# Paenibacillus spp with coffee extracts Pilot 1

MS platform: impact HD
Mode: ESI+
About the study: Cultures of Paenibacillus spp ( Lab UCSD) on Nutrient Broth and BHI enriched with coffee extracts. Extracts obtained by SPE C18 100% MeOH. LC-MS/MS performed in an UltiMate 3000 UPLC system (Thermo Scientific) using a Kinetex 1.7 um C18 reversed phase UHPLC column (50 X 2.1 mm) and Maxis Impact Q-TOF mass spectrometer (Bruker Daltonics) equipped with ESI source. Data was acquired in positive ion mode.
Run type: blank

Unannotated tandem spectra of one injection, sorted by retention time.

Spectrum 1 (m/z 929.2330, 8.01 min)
223.044 / 5
284.993 / 6
299.049 / 9
355.059 / 28
356.059 / 17
357.059 / 12
359.019 / 11
360.017 / 6
361.018 / 6
371.091 / 7
372.090 / 6
373.089 / 6
429.083 / 6
430.084 / 7
431.081 / 5
899.963 / 6
900.294 / 4
929.232 / 100

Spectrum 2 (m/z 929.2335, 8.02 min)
223.044 / 6
284.994 / 6
299.048 / 8
300.048 / 5
301.045 / 6
355.059 / 28
356.060 / 19
357.058 / 14
359.018 / 12
360.019 / 8
361.018 / 5
371.091 / 8
373.088 / 5
429.080 / 10
430.083 / 5
431.081 / 5
899.962 / 7
929.231 / 100

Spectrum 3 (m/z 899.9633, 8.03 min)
172.954 / 1
175.106 / 2
186.097 / 2
409.263 / 2
438.281 / 2
467.301 / 3
496.323 / 2
525.340 / 2
554.374 / 1
612.414 / 2
612.916 / 2
641.439 / 1
856.834 / 1
880.280 / 3
880.630 / 2
880.943 / 1
897.833 / 1
899.961 / 100

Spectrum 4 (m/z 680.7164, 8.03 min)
104.957 / 2
172.952 / 2
176.039 / 2
186.972 / 3
248.144 / 2
268.981 / 2
313.185 / 1
377.232 / 1
447.289 / 2
495.256 / 2
496.330 / 3
519.258 / 7
554.363 / 2
607.396 / 3
621.435 / 2
666.215 / 1
677.488 / 2
680.714 / 100

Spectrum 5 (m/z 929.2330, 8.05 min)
223.044 / 6
284.996 / 5
299.047 / 9
300.051 / 4
355.058 / 25
356.060 / 15
357.057 / 14
359.018 / 9
360.017 / 7
361.017 / 5
371.091 / 6
372.094 / 5
429.081 / 7
430.083 / 5
431.079 / 7
899.626 / 6
899.959 / 6
929.232 / 100

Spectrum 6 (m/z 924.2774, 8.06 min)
223.043 / 14
281.037 / 16
284.994 / 13
299.047 / 36
355.060 / 100
356.059 / 33
357.058 / 20
359.018 / 42
360.020 / 13
371.092 / 27
372.091 / 12
373.087 / 12
429.081 / 32
899.625 / 33
899.962 / 65
900.295 / 45
900.631 / 26
900.965 / 14

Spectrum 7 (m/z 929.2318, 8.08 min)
223.045 / 4
225.023 / 4
299.048 / 5
300.046 / 4
355.059 / 7
356.061 / 9
357.056 / 9
359.018 / 7
360.021 / 4
361.017 / 3
373.088 / 4
430.087 / 5
431.080 / 4
899.622 / 11
899.962 / 28
900.295 / 18
900.630 / 10
929.231 / 100

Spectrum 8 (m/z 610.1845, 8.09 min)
73.005 / 10
149.016 / 21
167.030 / 25
221.064 / 22
239.076 / 55
240.075 / 13
266.983 / 16
281.038 / 14
284.995 / 52
285.995 / 16
299.046 / 49
300.047 / 18
344.965 / 11
355.059 / 100
356.060 / 46
357.060 / 17
400.976 / 11
418.987 / 15

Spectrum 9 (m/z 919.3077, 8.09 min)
104.957 / 4
223.043 / 4
254.966 / 8
355.060 / 8
359.020 / 5
438.278 / 5
583.888 / 4
899.626 / 54
899.960 / 73
900.293 / 42
900.632 / 27
900.967 / 19
901.296 / 7
915.297 / 9
915.637 / 10
915.850 / 5
917.165 / 7
919.307 / 100

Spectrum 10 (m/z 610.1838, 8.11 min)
73.005 / 11
149.015 / 23
167.028 / 25
221.063 / 21
239.075 / 50
240.078 / 11
266.983 / 15
281.035 / 15
284.994 / 49
285.995 / 11
299.047 / 50
300.047 / 20
355.059 / 100
356.059 / 37
357.057 / 23
400.975 / 11
415.030 / 12
418.986 / 19

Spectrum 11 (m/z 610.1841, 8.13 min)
73.005 / 12
149.016 / 25
167.029 / 28
221.064 / 22
239.075 / 53
240.076 / 12
266.982 / 16
281.036 / 13
284.994 / 58
286.992 / 11
299.047 / 56
300.049 / 14
355.059 / 100
356.060 / 47
357.058 / 21
400.975 / 11
418.987 / 19
419.987 / 12

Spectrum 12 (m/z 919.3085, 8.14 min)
104.957 / 4
172.955 / 6
186.970 / 4
254.965 / 7
268.979 / 3
525.349 / 4
878.343 / 4
899.629 / 38
899.959 / 60
900.297 / 38
900.632 / 21
900.966 / 9
901.292 / 6
915.307 / 7
915.637 / 6
916.099 / 6
916.332 / 4
919.310 / 100

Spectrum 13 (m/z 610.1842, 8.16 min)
149.016 / 19
167.029 / 21
221.064 / 18
239.076 / 55
240.077 / 11
266.982 / 15
281.036 / 15
284.994 / 51
285.994 / 12
299.047 / 46
300.048 / 15
301.047 / 10
344.965 / 11
355.059 / 100
356.060 / 43
357.058 / 21
415.030 / 10
418.989 / 17

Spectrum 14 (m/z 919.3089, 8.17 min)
104.957 / 5
186.973 / 6
254.966 / 11
496.330 / 3
583.890 / 4
612.418 / 5
612.917 / 3
641.436 / 3
855.210 / 4
899.628 / 36
899.961 / 61
900.292 / 30
900.624 / 21
900.964 / 14
901.308 / 3
915.306 / 5
915.634 / 5
919.309 / 100

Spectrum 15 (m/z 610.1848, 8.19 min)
73.005 / 12
149.016 / 21
167.028 / 23
221.064 / 19
239.076 / 47
240.076 / 11
266.982 / 14
281.035 / 15
284.995 / 54
285.995 / 12
299.047 / 47
300.048 / 17
344.965 / 12
355.059 / 100
356.060 / 38
357.059 / 22
415.029 / 11
418.990 / 18

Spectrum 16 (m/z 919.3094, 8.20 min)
134.991 / 4
172.954 / 5
186.970 / 8
254.964 / 12
612.416 / 5
878.100 / 5
899.628 / 36
899.961 / 61
900.295 / 45
900.631 / 16
900.964 / 5
901.292 / 5
915.300 / 6
915.638 / 8
915.828 / 4
916.100 / 4
916.349 / 4
919.307 / 100

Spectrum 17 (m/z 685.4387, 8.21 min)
685.439 / 100

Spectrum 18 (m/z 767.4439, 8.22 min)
102.092 / 10
685.439 / 100
686.440 / 52
687.446 / 13
764.767 / 5
765.021 / 5

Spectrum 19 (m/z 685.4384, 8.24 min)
685.438 / 100

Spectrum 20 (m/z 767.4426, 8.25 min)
102.091 / 9
685.438 / 100
686.441 / 46
687.444 / 10
764.776 / 4

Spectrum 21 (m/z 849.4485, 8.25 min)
104.956 / 5
186.971 / 4
685.439 / 100
686.442 / 50
687.445 / 11

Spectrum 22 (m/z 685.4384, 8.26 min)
685.438 / 100

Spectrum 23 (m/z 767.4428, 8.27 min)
102.092 / 8
685.437 / 100
686.441 / 50
687.445 / 12

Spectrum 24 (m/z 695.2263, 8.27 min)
186.973 / 5
268.982 / 3
467.305 / 5
525.345 / 3
554.370 / 3
583.904 / 3
641.430 / 4
680.465 / 10
680.710 / 17
680.965 / 15
681.216 / 15
691.469 / 3
691.718 / 30
691.976 / 13
692.221 / 12
692.472 / 6
692.730 / 3
695.226 / 100

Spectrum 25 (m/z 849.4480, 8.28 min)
104.956 / 5
685.439 / 100
686.443 / 47
687.441 / 11
688.445 / 3

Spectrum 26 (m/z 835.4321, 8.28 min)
175.007 / 3
685.438 / 100
686.441 / 51
687.444 / 11

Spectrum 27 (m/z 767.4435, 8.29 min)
102.092 / 9
685.438 / 100
686.441 / 51
687.445 / 11

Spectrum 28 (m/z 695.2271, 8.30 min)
186.971 / 3
389.241 / 3
400.251 / 2
409.758 / 2
467.805 / 3
583.389 / 5
607.392 / 2
680.466 / 13
680.715 / 20
680.966 / 10
681.215 / 8
691.467 / 3
691.723 / 12
691.972 / 8
692.226 / 13
692.471 / 2
692.722 / 3
695.226 / 100

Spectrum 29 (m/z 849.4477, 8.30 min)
186.970 / 3
685.439 / 100
686.441 / 46
687.444 / 11

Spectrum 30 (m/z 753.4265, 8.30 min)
88.073 / 8
685.438 / 100
686.442 / 51
687.446 / 13

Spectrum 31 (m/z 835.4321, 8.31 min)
685.438 / 100
686.441 / 51
687.443 / 12

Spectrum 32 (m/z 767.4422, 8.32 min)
102.091 / 9
685.436 / 100
686.441 / 54
687.445 / 13

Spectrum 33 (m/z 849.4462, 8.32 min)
685.437 / 100
686.439 / 47
687.442 / 12

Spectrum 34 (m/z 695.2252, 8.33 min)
186.101 / 2
186.972 / 4
351.219 / 3
525.353 / 4
583.393 / 4
641.956 / 2
680.463 / 32
680.717 / 22
680.961 / 13
681.220 / 8
681.467 / 2
691.478 / 5
691.716 / 11
691.968 / 19
692.225 / 11
692.478 / 4
692.729 / 4
695.226 / 100

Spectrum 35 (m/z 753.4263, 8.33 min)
88.073 / 7
685.437 / 100
686.440 / 46
687.443 / 12

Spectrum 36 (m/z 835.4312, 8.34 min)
685.436 / 100
686.441 / 50
687.442 / 11

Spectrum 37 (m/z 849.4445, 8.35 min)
104.956 / 5
186.970 / 4
685.436 / 100
686.439 / 43
687.447 / 12

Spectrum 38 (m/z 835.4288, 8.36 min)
685.436 / 100
686.440 / 47
687.444 / 11

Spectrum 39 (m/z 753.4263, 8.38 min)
88.073 / 5
685.436 / 100
686.440 / 45
687.441 / 14

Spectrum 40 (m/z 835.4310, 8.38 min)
685.437 / 100
686.441 / 47
687.443 / 12

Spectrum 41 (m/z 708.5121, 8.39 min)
439.196 / 17
440.202 / 7
495.262 / 90
496.265 / 27
497.272 / 5
551.326 / 100
552.329 / 42
553.328 / 6
607.390 / 88
608.390 / 36
609.392 / 9
663.454 / 55
664.454 / 27
665.461 / 6
705.979 / 10
706.235 / 18
706.475 / 12
706.737 / 6

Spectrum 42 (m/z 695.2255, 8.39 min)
371.235 / 4
415.927 / 3
438.281 / 4
467.311 / 4
525.351 / 4
554.373 / 5
583.377 / 5
607.386 / 6
679.470 / 6
680.462 / 17
680.713 / 25
680.960 / 11
681.211 / 7
691.715 / 6
691.966 / 12
692.219 / 4
692.461 / 3
695.225 / 100

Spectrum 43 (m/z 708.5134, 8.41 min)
439.195 / 20
495.261 / 83
496.266 / 34
497.266 / 7
551.327 / 100
552.330 / 47
553.336 / 5
607.389 / 78
608.395 / 44
609.402 / 5
663.454 / 47
664.456 / 34
665.457 / 6
705.981 / 8
706.148 / 5
706.225 / 9
706.479 / 12
706.728 / 6

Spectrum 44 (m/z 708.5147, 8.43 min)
439.197 / 22
440.206 / 9
495.263 / 100
496.269 / 36
497.269 / 10
551.325 / 98
552.329 / 42
553.330 / 6
607.388 / 89
608.394 / 33
609.401 / 8
663.453 / 56
664.456 / 26
665.454 / 8
705.980 / 4
706.233 / 16
706.483 / 11
706.733 / 7

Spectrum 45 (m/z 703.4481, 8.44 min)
214.944 / 5
439.196 / 17
495.263 / 100
496.265 / 10
551.277 / 5
551.332 / 93
552.322 / 6
607.391 / 98
618.985 / 6
619.530 / 7
663.454 / 62
680.710 / 22
680.977 / 7
701.400 / 10
701.445 / 5

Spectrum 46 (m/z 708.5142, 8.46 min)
439.201 / 18
440.201 / 8
495.262 / 90
496.265 / 34
551.328 / 100
552.330 / 36
553.333 / 11
607.393 / 72
608.397 / 36
609.393 / 6
663.452 / 46
664.461 / 29
665.470 / 6
705.984 / 16
706.229 / 19
706.488 / 27
706.734 / 16
706.984 / 8

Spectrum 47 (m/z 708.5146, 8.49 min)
439.197 / 18
495.263 / 100
496.264 / 39
551.326 / 95
552.332 / 45
607.390 / 96
608.395 / 48
609.403 / 9
663.458 / 48
664.461 / 36
694.968 / 11
695.227 / 11
705.983 / 42
706.233 / 37
706.485 / 49
706.738 / 22
706.816 / 9
706.985 / 14

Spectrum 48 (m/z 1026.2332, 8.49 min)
433.070 / 13
467.098 / 26
468.099 / 11
469.095 / 6
507.090 / 23
508.093 / 9
509.087 / 5
541.119 / 100
542.120 / 47
543.118 / 30
544.119 / 11
545.115 / 4
581.114 / 8
615.139 / 32
616.140 / 17
617.139 / 10
618.140 / 5
689.164 / 4

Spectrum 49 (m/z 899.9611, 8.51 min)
117.059 / 1
244.145 / 1
409.264 / 2
409.763 / 1
438.278 / 2
467.304 / 1
496.319 / 2
525.348 / 2
525.858 / 1
554.372 / 2
554.869 / 1
555.380 / 1
583.393 / 1
612.407 / 2
612.918 / 1
641.439 / 2
856.577 / 1
899.959 / 100

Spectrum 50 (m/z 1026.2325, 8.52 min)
433.068 / 11
467.095 / 27
468.096 / 10
469.095 / 7
507.089 / 24
508.093 / 8
509.090 / 4
541.118 / 100
542.119 / 47
543.117 / 33
544.116 / 12
545.113 / 4
581.111 / 9
582.113 / 5
615.139 / 30
616.138 / 15
617.137 / 12
618.135 / 5

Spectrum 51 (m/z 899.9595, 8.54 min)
157.075 / 1
186.100 / 2
409.256 / 3
438.279 / 2
447.290 / 1
467.303 / 2
467.804 / 3
496.317 / 2
525.348 / 2
554.369 / 3
583.391 / 2
641.428 / 2
641.931 / 2
670.459 / 1
795.535 / 1
856.574 / 1
897.833 / 2
899.959 / 100

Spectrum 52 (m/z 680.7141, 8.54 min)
104.955 / 5
186.972 / 3
438.282 / 4
467.299 / 4
468.307 / 2
495.262 / 9
496.271 / 3
519.256 / 3
551.324 / 9
552.327 / 4
554.365 / 3
583.386 / 3
607.392 / 9
608.395 / 5
663.452 / 10
664.455 / 4
670.461 / 2
680.713 / 100

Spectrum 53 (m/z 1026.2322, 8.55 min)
433.069 / 11
467.096 / 26
468.098 / 13
469.093 / 8
507.091 / 18
508.092 / 8
509.087 / 6
541.118 / 100
542.118 / 44
543.116 / 31
544.119 / 10
581.110 / 8
582.112 / 5
615.139 / 29
616.140 / 13
617.135 / 11
618.140 / 4
689.158 / 5

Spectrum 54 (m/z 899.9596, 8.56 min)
175.106 / 2
380.238 / 2
409.258 / 2
438.281 / 3
438.779 / 2
447.285 / 2
467.302 / 3
467.812 / 2
496.325 / 2
525.349 / 3
554.366 / 3
583.397 / 2
583.894 / 2
612.409 / 3
612.911 / 2
641.439 / 2
670.450 / 2
899.961 / 100

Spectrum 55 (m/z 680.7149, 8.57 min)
355.057 / 4
359.023 / 5
429.085 / 3
438.282 / 3
467.307 / 3
495.261 / 7
496.326 / 3
519.261 / 5
551.326 / 9
552.338 / 4
607.390 / 9
608.395 / 6
612.409 / 2
642.427 / 2
663.453 / 11
664.467 / 6
670.964 / 2
680.714 / 100

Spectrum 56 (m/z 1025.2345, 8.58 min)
433.067 / 11
467.096 / 25
468.097 / 15
469.095 / 7
507.089 / 24
508.093 / 10
509.089 / 6
541.118 / 100
542.119 / 52
543.116 / 35
544.114 / 14
581.112 / 10
582.111 / 7
615.137 / 27
616.139 / 19
617.139 / 12
618.132 / 5
689.159 / 4

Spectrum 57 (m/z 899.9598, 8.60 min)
117.057 / 2
157.096 / 1
186.100 / 1
215.123 / 2
409.255 / 2
438.281 / 3
447.279 / 2
467.301 / 2
496.324 / 2
525.352 / 2
554.365 / 3
583.392 / 3
612.409 / 2
641.434 / 3
856.331 / 3
856.817 / 2
867.333 / 2
899.960 / 100

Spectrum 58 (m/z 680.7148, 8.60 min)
239.078 / 4
355.059 / 4
359.018 / 7
429.080 / 8
430.088 / 3
438.282 / 6
495.263 / 5
519.256 / 4
525.349 / 3
551.323 / 13
552.333 / 4
554.365 / 3
583.387 / 3
607.393 / 8
608.391 / 6
663.454 / 10
664.462 / 5
680.714 / 100

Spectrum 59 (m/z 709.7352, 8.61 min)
495.259 / 14
551.326 / 39
552.335 / 13
559.515 / 23
607.389 / 40
608.393 / 13
663.458 / 38
664.460 / 16
694.972 / 18
695.220 / 33
695.478 / 29
705.982 / 16
706.232 / 56
706.482 / 59
706.733 / 34
706.987 / 18
707.232 / 13
709.735 / 100

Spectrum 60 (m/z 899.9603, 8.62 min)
186.099 / 1
409.264 / 2
438.284 / 3
447.283 / 2
467.302 / 4
496.321 / 2
525.347 / 3
525.848 / 2
554.371 / 2
583.385 / 3
612.418 / 2
641.430 / 2
728.500 / 2
757.524 / 2
795.550 / 2
856.322 / 2
897.344 / 2
899.960 / 100

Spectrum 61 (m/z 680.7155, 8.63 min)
186.972 / 4
221.062 / 3
225.022 / 4
239.078 / 4
254.968 / 3
341.006 / 3
355.060 / 7
359.020 / 6
429.081 / 7
495.258 / 6
496.259 / 2
551.325 / 8
552.334 / 3
607.389 / 7
608.393 / 5
663.456 / 8
664.458 / 3
680.715 / 100

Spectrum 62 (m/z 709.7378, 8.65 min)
495.260 / 13
551.328 / 22
559.517 / 18
560.519 / 14
607.390 / 39
608.391 / 14
663.452 / 36
694.976 / 19
695.226 / 17
695.475 / 27
705.984 / 13
706.235 / 45
706.482 / 55
706.735 / 58
706.826 / 11
706.986 / 16
707.486 / 12
709.736 / 100

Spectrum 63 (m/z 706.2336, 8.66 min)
186.968 / 10
438.281 / 9
467.301 / 9
495.263 / 16
496.264 / 11
525.347 / 12
551.326 / 26
552.328 / 12
559.519 / 28
583.392 / 10
607.389 / 44
608.388 / 11
663.455 / 45
664.458 / 17
695.216 / 9
703.428 / 62
704.437 / 28
706.232 / 100

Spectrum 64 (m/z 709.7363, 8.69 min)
495.262 / 11
551.326 / 25
559.515 / 10
560.520 / 9
607.392 / 22
608.392 / 12
663.454 / 27
664.466 / 10
694.974 / 13
695.223 / 31
695.471 / 19
706.144 / 13
706.230 / 68
706.484 / 80
706.731 / 33
706.818 / 11
706.985 / 19
709.735 / 100

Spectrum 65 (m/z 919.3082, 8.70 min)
254.965 / 3
380.235 / 4
409.255 / 3
438.275 / 4
447.288 / 3
496.326 / 4
554.366 / 7
583.388 / 4
612.414 / 3
612.915 / 3
899.623 / 18
899.960 / 23
900.295 / 15
900.629 / 6
900.965 / 3
915.604 / 3
916.099 / 5
919.306 / 100

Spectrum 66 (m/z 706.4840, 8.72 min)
186.969 / 5
409.259 / 7
495.264 / 17
525.848 / 6
551.328 / 27
552.334 / 6
554.380 / 7
559.515 / 14
560.522 / 6
583.398 / 5
607.392 / 22
608.397 / 12
612.415 / 8
663.453 / 30
664.461 / 15
703.430 / 48
704.430 / 24
706.484 / 100

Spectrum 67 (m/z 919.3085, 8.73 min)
186.974 / 3
254.966 / 3
438.284 / 6
467.302 / 5
467.799 / 3
496.329 / 3
496.825 / 3
505.329 / 3
554.372 / 3
641.433 / 4
670.956 / 3
881.856 / 3
899.626 / 18
899.962 / 23
900.292 / 17
900.633 / 10
916.106 / 4
919.309 / 100

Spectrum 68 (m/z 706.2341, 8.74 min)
104.956 / 12
186.971 / 8
409.257 / 11
495.262 / 13
496.323 / 8
525.342 / 15
551.326 / 24
552.328 / 10
559.520 / 21
583.388 / 10
607.390 / 36
612.411 / 9
663.451 / 34
664.457 / 13
694.978 / 14
703.428 / 59
704.434 / 24
706.233 / 100

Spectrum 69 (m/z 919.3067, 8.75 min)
254.963 / 4
380.234 / 4
409.255 / 3
467.299 / 4
496.321 / 5
525.347 / 5
525.855 / 4
554.364 / 4
612.412 / 5
670.448 / 3
899.625 / 16
899.959 / 26
900.290 / 14
900.625 / 5
900.971 / 4
915.597 / 3
916.099 / 4
919.307 / 100

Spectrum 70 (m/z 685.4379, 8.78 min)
73.005 / 1
149.016 / 1
167.028 / 1
207.009 / 1
221.065 / 1
225.022 / 2
239.076 / 3
284.993 / 1
299.048 / 2
341.006 / 2
355.059 / 3
356.061 / 1
359.019 / 5
360.019 / 2
361.016 / 2
429.081 / 3
430.083 / 1
685.438 / 100

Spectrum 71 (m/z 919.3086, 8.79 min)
186.971 / 4
215.124 / 3
438.280 / 3
496.325 / 4
525.344 / 4
554.367 / 3
583.398 / 3
612.413 / 4
641.938 / 3
699.496 / 3
729.001 / 3
899.627 / 13
899.963 / 15
900.295 / 12
900.631 / 9
901.297 / 2
916.094 / 3
919.309 / 100

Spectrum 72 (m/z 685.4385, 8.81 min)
149.016 / 2
167.029 / 1
221.065 / 1
225.023 / 2
239.077 / 3
284.995 / 1
299.049 / 1
341.005 / 2
342.009 / 1
355.060 / 3
356.062 / 1
359.018 / 7
360.018 / 2
361.014 / 1
429.081 / 3
430.083 / 1
431.081 / 1
685.438 / 100

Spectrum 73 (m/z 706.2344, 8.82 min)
235.965 / 7
409.258 / 10
438.282 / 9
474.316 / 8
495.266 / 9
496.327 / 13
505.335 / 7
525.348 / 8
551.333 / 17
554.865 / 7
607.394 / 19
612.408 / 6
663.456 / 29
664.463 / 13
695.220 / 8
703.429 / 21
704.448 / 12
706.233 / 100

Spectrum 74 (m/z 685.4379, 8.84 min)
73.005 / 1
149.016 / 1
167.030 / 1
221.065 / 1
225.023 / 2
239.075 / 2
284.993 / 1
299.046 / 1
341.007 / 2
355.060 / 2
356.061 / 1
359.018 / 4
360.020 / 1
361.017 / 1
418.988 / 1
429.083 / 2
430.082 / 1
685.438 / 100
